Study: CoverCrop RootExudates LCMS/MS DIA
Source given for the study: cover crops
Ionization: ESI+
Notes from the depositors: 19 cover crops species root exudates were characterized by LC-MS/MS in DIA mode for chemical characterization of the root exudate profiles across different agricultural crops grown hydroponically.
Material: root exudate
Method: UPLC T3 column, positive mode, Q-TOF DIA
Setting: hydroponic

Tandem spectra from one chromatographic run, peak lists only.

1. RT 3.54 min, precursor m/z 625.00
strong (>30%): 132.045 287.055 131.061 187.051 394.230 120.081 405.173 215.071 360.264 407.189 243.066 105.034 269.081 91.054 184.074 287.109 433.204
medium (5-30%): 303.050 253.050 147.044 374.069 77.039 255.045 116.052 271.062 223.088 115.054 191.070 539.268 255.064 103.054 156.078 319.120 86.096 172.072 104.107

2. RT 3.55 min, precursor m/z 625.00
strong (>30%): 132.045 394.231 287.055 131.061 187.051 120.081 405.173 360.264 215.070 407.188 243.066 105.034 91.054 374.070 184.073 303.050
medium (5-30%): 255.062 223.087 433.205 253.050 287.109 116.051 115.054 77.039 147.045 269.082 271.062 539.267 378.275 191.071 103.054 395.234 167.061 86.097 156.078 104.107

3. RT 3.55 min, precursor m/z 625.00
strong (>30%): 394.231 132.045 287.055 131.061 187.051 120.081 360.264 407.188 405.174 215.071 105.034
medium (5-30%): 184.074 91.054 243.066 223.087 374.070 303.050 116.051 395.233 271.062 167.063 115.054 255.065 77.039 287.110 539.267 147.045 378.274 128.052 253.049 393.208 191.071 103.054 134.060 104.107 195.091

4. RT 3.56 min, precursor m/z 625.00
strong (>30%): 394.230 287.055 132.045 131.061 187.050 120.081 407.188 360.264 184.074
medium (5-30%): 393.208 91.054 105.034 134.060 116.051 167.062 271.061 405.173 223.087 215.071 395.234 77.039 255.065 115.054 103.054 243.066 104.107 506.329 147.045 378.274 539.267 86.097 191.071 107.050 288.059 303.051 159.055

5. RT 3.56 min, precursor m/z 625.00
strong (>30%): 287.055 132.045 394.229 131.061 187.051 393.209 407.188 120.081 184.073
medium (5-30%): 105.034 360.264 91.054 134.060 116.051 271.061 167.061 77.039 104.107 395.232 506.331 103.054 288.059 115.053 539.268 255.066 191.072 146.061 107.050 147.045 159.055 86.096 430.246 133.050 378.275 79.054 223.087

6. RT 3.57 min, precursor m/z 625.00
strong (>30%): 287.056 132.045 393.210 131.061 187.051 394.228 407.189 120.081 184.074 105.034
medium (5-30%): 91.054 271.061 116.050 134.060 77.039 104.107 360.264 506.331 103.054 288.059 159.057 167.061 255.066 191.071 430.245 539.268 395.231 115.054 147.045 79.055 133.050 245.137 408.190 86.097 295.116 107.050

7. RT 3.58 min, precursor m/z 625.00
strong (>30%): 393.210 287.055 132.045 131.061 187.051 394.223 407.189
medium (5-30%): 105.034 184.074 120.081 116.051 271.061 91.054 288.059 77.039 159.055 104.107 506.332 79.054 133.049 167.061 147.046 128.052 191.071 103.054 395.227 255.065 134.060 409.184 245.136 408.191 539.266 115.054 428.205 188.055 86.097

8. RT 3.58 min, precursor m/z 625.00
strong (>30%): 287.055 393.210 132.045 131.061 187.051
medium (5-30%): 394.222 407.189 105.034 184.074 288.059 120.081 116.050 271.061 91.055 159.056 77.039 104.107 133.050 506.331 79.055 167.062 191.071 147.045 409.184 103.054
weak (<5%): 188.057 128.052 395.225 115.053 295.112 255.066 153.019 428.206 539.267 146.060 408.191

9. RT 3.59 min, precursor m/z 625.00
strong (>30%): 287.055 393.210 132.045
medium (5-30%): 131.061 394.221 187.050 288.059 184.074 407.188 105.034 120.081 271.061 91.054 116.050 506.331 104.107 159.056 77.039 133.049
weak (<5%): 147.045 409.185 191.071 79.055 167.061 153.019 449.108 395.222 103.054 287.227 428.206 255.065 188.057 133.087 295.109 104.051 165.019

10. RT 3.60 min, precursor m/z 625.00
strong (>30%): 393.210 287.056 394.222
medium (5-30%): 132.046 131.061 184.074 187.051 407.189 288.060 506.332 271.063 120.081 91.054 270.077 105.034 147.045 104.107 167.062 409.184 395.225
weak (<5%): 191.071 77.039 116.050 393.411 428.205 255.065 133.087 103.054 133.049 159.056 180.082 164.071 119.050 410.193 140.050 79.055

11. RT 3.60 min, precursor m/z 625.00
strong (>30%): 393.209 287.055
medium (5-30%): 394.220 184.073 270.077 132.045 407.189 271.064 131.061 506.331 120.081 91.054 187.051 167.061 104.107 147.045 409.183
weak (<5%): 288.059 395.223 105.034 393.410 191.072 428.205 133.086 255.064 103.054 77.039 128.053 164.071 140.050 86.097 89.060 119.050 410.191 146.060 115.053

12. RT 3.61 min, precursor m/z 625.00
strong (>30%): 393.210
medium (5-30%): 394.219 270.077 287.055 184.074 271.065 120.081 407.189 132.045 91.054 506.331 409.184 104.107 167.062
weak (<5%): 131.061 147.045 187.051 395.220 133.087 393.410 103.054 255.066 428.206 191.071 77.039 105.034 89.060 146.060 295.115 115.054 410.192 86.097 288.058 140.050 128.049 207.149

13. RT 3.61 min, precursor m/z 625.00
strong (>30%): 393.209
medium (5-30%): 394.216 270.076 184.074 271.066 120.081 407.188 287.055 91.055 409.183 506.331 104.107
weak (<5%): 128.052 132.046 103.054 393.410 167.063 395.219 133.086 147.045 255.064 428.205 187.051 131.060 191.071 146.060 89.060 77.039 295.115 115.054 362.241 118.065 86.097 410.190 105.034 188.070

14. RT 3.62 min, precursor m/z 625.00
strong (>30%): 393.210
medium (5-30%): 270.077 394.217 120.081 184.074 271.066 407.189 506.331 409.183 128.051 91.054 104.107 103.054
weak (<5%): 133.087 146.060 393.411 362.242 287.055 395.218 428.205 255.065 118.066 77.039 191.071 132.046 167.065 115.054 89.060 131.060 147.046 295.116 86.097 187.051 188.071 410.192 507.334

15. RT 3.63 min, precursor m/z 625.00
strong (>30%): 393.210
medium (5-30%): 270.077 394.219 120.081 184.074 271.066 407.189 506.331 128.052 103.054 104.107 91.054 409.184 362.242
weak (<5%): 428.204 146.061 395.221 133.087 393.410 118.065 255.065 77.039 191.071 115.054 287.056 410.192 86.097 188.070 89.060 132.046 147.046 349.184 295.116 507.334 121.085 202.055

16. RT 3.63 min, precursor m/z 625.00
strong (>30%): 393.210
medium (5-30%): 394.221 270.077 184.074 271.065 120.081 104.107 407.189 428.205 128.052 409.184 506.331 103.054
weak (<5%): 362.242 395.223 91.054 393.410 133.087 146.061 410.193 255.065 118.066 86.096 77.039 191.071 115.054 89.060 287.056 349.183 272.067 188.071 408.193 147.045 121.085 185.077 421.168

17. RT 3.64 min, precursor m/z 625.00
strong (>30%): 393.210
medium (5-30%): 184.074 270.077 271.064 394.219 407.189 104.107 120.081 428.205 409.184
weak (<5%): 133.086 362.242 410.193 89.060 128.052 91.055 103.054 272.066 349.183 506.331 395.230 255.064 86.097 191.071 408.192 146.061 287.056 115.054 185.077 587.137 421.169 77.039 118.066 371.228 429.208 177.113

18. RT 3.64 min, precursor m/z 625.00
strong (>30%): 393.209
medium (5-30%): 270.077 394.216 271.063 184.074 407.189 104.107 409.184
weak (<5%): 133.087 428.205 89.060 120.081 272.066 410.191 349.183 362.242 91.054 191.072 587.137 408.193 371.228 255.066 103.054 86.097 177.112 395.238 287.056 394.243 115.054 506.331 395.214 198.091 128.051

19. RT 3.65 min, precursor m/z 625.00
strong (>30%): 393.210
medium (5-30%): 270.076 394.216 271.064 184.073 407.189 409.183
weak (<5%): 104.107 133.086 272.067 89.060 395.220 428.205 362.241 191.071 120.081 91.054 587.137 349.183 410.190 255.066 371.228 198.091 408.192 115.054

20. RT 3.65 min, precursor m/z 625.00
strong (>30%): 393.209 270.076
medium (5-30%): 271.066 394.215
weak (<5%): 407.189 184.073 409.184 362.241 191.071 104.107 133.086 272.069 91.054 395.218 89.060 255.066 120.081 242.081 609.238 270.243 198.091 226.086 587.138 428.205 197.061 115.054

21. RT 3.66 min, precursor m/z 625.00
strong (>30%): 270.076 393.210 271.069
medium (5-30%): 394.214 362.241 191.071 184.073 407.188 91.054 409.184 104.107
weak (<5%): 255.066 609.236 272.069 233.027 120.081 242.081 133.086 270.243 115.054 393.410 147.045 163.075 215.071 423.091 197.061 198.092 287.055 121.029 363.245 506.331 226.085 269.082 148.051 86.097 119.050

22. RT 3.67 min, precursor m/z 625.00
strong (>30%): 270.077 393.210 271.071
medium (5-30%): 362.242 191.071 394.214 91.054 184.074 233.027 255.065 575.352 120.081 423.089 147.045 506.331 104.107 609.238 115.054 163.076
weak (<5%): 251.175 287.055 148.052 215.071 269.081 407.190 233.165 247.181 363.244 86.097 583.293 242.081 172.074 265.107 340.259 105.070 119.050

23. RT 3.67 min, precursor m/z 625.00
strong (>30%): 270.077 191.071 362.242 393.209 271.072
medium (5-30%): 255.067 575.352 91.054 184.074 233.027 120.081 506.330 147.045 215.071 115.054 423.090 269.081 163.076 287.056 247.181 251.176 148.076 583.293 104.107 86.097 233.165 128.062 227.074 172.073 553.372 265.106 119.050 103.054 394.214 253.050 95.060

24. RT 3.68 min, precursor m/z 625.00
strong (>30%): 270.077 191.071 255.066 362.241 575.352 91.055 184.073 271.068 233.027
medium (5-30%): 120.081 287.055 148.075 247.181 506.330 393.209 215.071 147.045 269.082 115.054 583.293 423.090 163.076 227.072 104.107 86.097 553.372 130.064 128.062 301.123 103.055 77.039 105.070 265.105 119.050 279.095 201.048

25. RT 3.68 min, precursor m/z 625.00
strong (>30%): 255.066 191.071 270.077 148.075 287.056 247.181 506.331 184.074 91.054 120.081 575.352 227.073
medium (5-30%): 271.064 233.027 301.123 269.082 115.054 215.070 583.293 147.045 128.061 86.097 181.066 362.241 104.107 423.091 159.086 130.066 253.051 256.070 142.085 163.076 152.063 393.206 430.150 172.073

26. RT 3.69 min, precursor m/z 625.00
strong (>30%): 255.066 506.331 287.056 184.073 191.072 148.075 227.072 247.181
medium (5-30%): 120.081 91.054 301.123 270.078 181.066 269.082 115.054 147.045 583.293 256.070 128.062 130.065 253.050 271.063 215.071 104.107 86.097 199.076 493.298 185.067 157.066 153.069 575.353 289.162 149.024 152.062 233.027 279.095

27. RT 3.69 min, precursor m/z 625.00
strong (>30%): 255.066 506.331 287.056 227.073 184.074
medium (5-30%): 301.124 91.055 148.075 120.081 181.066 191.072 130.064 247.181 507.335 159.089 115.054 256.070 583.294 269.082 147.045 270.079 128.062 185.067 253.050 289.162 286.181 86.097 149.024 493.299 104.107 152.063 157.066 153.070 199.075 271.061 215.073

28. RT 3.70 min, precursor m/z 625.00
strong (>30%): 506.331 255.066 287.055 184.073 227.073
medium (5-30%): 301.124 130.065 91.054 507.334 120.081 159.090 115.054 269.082 253.051 191.071 181.066 583.293 185.069 128.062 147.045 256.069 289.162 286.180 86.097 148.075 104.107 149.024 157.068 132.081 477.231 270.078 152.063 153.069 493.300 303.141 201.050

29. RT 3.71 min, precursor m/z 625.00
strong (>30%): 287.056 506.331 255.066 130.065 184.073 159.091
medium (5-30%): 227.076 91.055 115.054 120.081 269.082 507.334 253.051 301.125 191.074 132.081 185.069 583.294 147.045 104.108 477.232 86.097 303.142 128.063 181.067 270.079 149.024 288.060 146.061 172.073 286.181 289.164 266.175 170.062 201.049 279.094

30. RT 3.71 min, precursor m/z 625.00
strong (>30%): 287.056 506.331 130.065 159.091 184.074 255.066
medium (5-30%): 269.083 115.054 91.055 227.079 120.081 185.070 132.081 147.045 477.232 86.097 253.050 104.107 191.073 583.292 378.275 288.059 146.061 303.141 270.078 170.060 507.335 167.062 172.073 245.095 188.071 347.167 156.079 149.024 279.094 129.068

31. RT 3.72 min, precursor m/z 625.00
strong (>30%): 287.055 130.065 159.091 269.082 184.074
medium (5-30%): 506.331 185.072 147.045 132.081 120.081 115.054 91.054 227.081 255.066 477.230 191.075 253.050 378.275 583.294 104.107 170.060 86.097 270.082 288.060 146.060 265.105 172.073 167.062 245.093 142.066 493.299 279.096 156.077 303.141 201.049 188.071

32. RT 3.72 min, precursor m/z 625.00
strong (>30%): 287.056 269.082 130.066 159.091 184.074
medium (5-30%): 147.045 115.054 132.081 185.072 91.054 120.081 253.051 506.331 191.076 227.082 104.108 477.231 170.061 270.083 288.059 378.275 491.164 583.293 86.097 255.068 265.105 374.033 146.061 431.189 245.092 156.078 172.073 167.061 188.071 307.128 142.065

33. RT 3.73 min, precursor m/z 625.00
strong (>30%): 287.056 269.083 130.065 159.091 184.074 86.097 91.054
medium (5-30%): 147.045 77.039 132.081 104.107 185.072 115.054 70.065 506.333 120.081 491.168 227.082 191.077 253.051 265.105 374.035 170.061 270.083 288.060 83.086 477.232 378.276 146.061 100.113 84.960 55.055 245.094 79.055 307.130 188.072

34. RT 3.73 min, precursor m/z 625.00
strong (>30%): 287.056 269.082 130.065 159.091 184.074 506.331
medium (5-30%): 147.045 132.081 185.072 115.054 91.054 120.081 104.107 227.082 191.075 491.165 374.033 477.231 288.060 253.051 146.061 170.061 270.083 86.097 265.106 378.275 583.293 188.071 360.265 167.062 307.128 484.233 255.066 172.074 117.059 507.334

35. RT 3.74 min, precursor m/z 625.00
strong (>30%): 287.056 506.331 130.065 159.091 269.082 184.074
medium (5-30%): 132.081 185.072 115.054 147.045 91.054 227.081 104.107 120.081 288.059 170.061 477.230 378.275 191.074 360.264 146.060 253.050 86.097 188.072 142.067 270.083 255.066 167.062 507.334 583.294 484.232 374.033 491.167 271.063 149.024 245.093

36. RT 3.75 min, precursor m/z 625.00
strong (>30%): 287.056
medium (5-30%): 159.092 130.065 184.074 269.082 506.331 132.081 288.060 185.071 378.276 115.054 147.046 104.107 227.082 91.054 360.264 477.232 170.061 120.081 271.063 146.061 86.097 255.066 167.061 191.072 188.072 583.296 149.024 156.077 253.051 128.063 270.083 117.058 118.065 347.097 126.055

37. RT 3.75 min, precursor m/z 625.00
strong (>30%): 287.056
medium (5-30%): 184.075 130.065 159.092 288.059 185.072 378.275 132.081 115.054 269.083 104.107 477.231 360.265 91.055 506.332 227.081 271.062 255.067 120.081 170.061
weak (<5%): 347.095 86.097 147.044 146.060 167.062 451.217 188.073 149.024 142.087 172.075 319.173 583.292 126.055 191.072 157.077 118.066

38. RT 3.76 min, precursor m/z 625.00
strong (>30%): 287.055
medium (5-30%): 184.074 288.059 130.065 159.091 104.107 185.071 132.081 477.230 378.275 115.054 271.062 91.054 360.265 227.082 347.096 170.061
weak (<5%): 255.066 86.097 269.083 167.063 149.025 451.214 147.045 120.081 319.173 146.060 452.239 142.086 188.072 142.067 126.055 156.079 153.019 117.059 583.294

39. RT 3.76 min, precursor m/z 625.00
strong (>30%): 287.055
medium (5-30%): 184.074 159.091 130.065 288.059 104.107 185.072 132.081 271.061 477.230 115.054 91.054 227.082 319.173 451.215 170.060 255.067 443.297
weak (<5%): 86.097 120.081 167.062 484.231 347.095 360.264 149.023 146.060 378.274 142.068 147.045 117.059 188.072 156.077 142.085 118.065 200.072 126.055

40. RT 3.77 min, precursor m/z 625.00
strong (>30%): 287.056 184.074
medium (5-30%): 159.092 130.065 104.107 271.062 185.072 288.060 132.081 443.298 115.054 451.215 484.232 227.082 477.231 91.054 86.097 170.061 149.024 120.081 319.173 188.072 167.063 255.066 146.061 360.264 156.078 147.046 245.092 157.074 118.065 128.063 172.073 117.059 191.072 142.086
